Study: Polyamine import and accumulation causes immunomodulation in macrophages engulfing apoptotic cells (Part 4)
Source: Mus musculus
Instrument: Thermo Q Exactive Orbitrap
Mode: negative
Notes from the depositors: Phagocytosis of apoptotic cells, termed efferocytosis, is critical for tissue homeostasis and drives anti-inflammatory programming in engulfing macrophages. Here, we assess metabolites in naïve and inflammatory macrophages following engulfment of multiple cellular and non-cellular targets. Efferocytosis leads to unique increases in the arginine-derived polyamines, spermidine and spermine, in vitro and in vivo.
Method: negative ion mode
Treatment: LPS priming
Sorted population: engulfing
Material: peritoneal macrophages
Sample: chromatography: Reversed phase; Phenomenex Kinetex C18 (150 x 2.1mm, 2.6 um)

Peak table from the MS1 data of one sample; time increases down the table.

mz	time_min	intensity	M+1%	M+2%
226.092	3.08	1.9e4	-	-
97.027	3.08	1.5e4	-	-
110.011	3.09	1.1e4	-	-
253.120	3.09	1.1e4	-	-
106.052	3.10	1.5e4	-	-
137.993	3.10	5.3e4	-	-
168.030	3.10	3.6e4	-	-
114.029	3.10	1.5e4	-	-
115.075	3.10	1.4e4	-	-
89.994	3.10	1.3e4	-	-
98.006	3.11	1.3e4	-	-
185.065	3.12	1.6e4	-	-
193.036	3.12	1.6e4	-	-
94.924	3.12	1.5e4	-	-
225.052	3.12	1.4e4	-	-
150.049	3.13	1.4e4	-	-
124.003	3.13	1.8e4	-	-
244.083	3.13	1.6e4	-	-
148.038	3.13	1.4e4	-	-
130.049	3.14	1.6e4	-	-
365.264	3.15	8.5e4	-	-
276.100	3.15	1.6e4	-	-
124.058	3.15	1.6e4	-	-
156.065	3.15	1.3e4	-	-
391.315	3.15	2.3e4	-	-
143.106	3.15	2.0e4	-	-
187.098	3.15	1.4e4	-	-
119.043	3.16	5.1e4	-	-
253.095	3.16	1.8e4	-	-
265.147	3.16	1.6e4	-	-
534.408	3.16	1.5e4	-	-
188.020	3.16	1.5e4	-	-
269.248	3.16	4.2e4	-	-
67.000	3.16	2.0e4	-	-
182.010	3.16	1.4e4	-	-
195.067	3.16	1.4e4	-	-
257.115	3.17	2.0e4	-	-
217.072	3.17	1.4e4	-	-
214.084	3.17	1.3e4	-	-
241.084	3.18	3.7e4	-	-
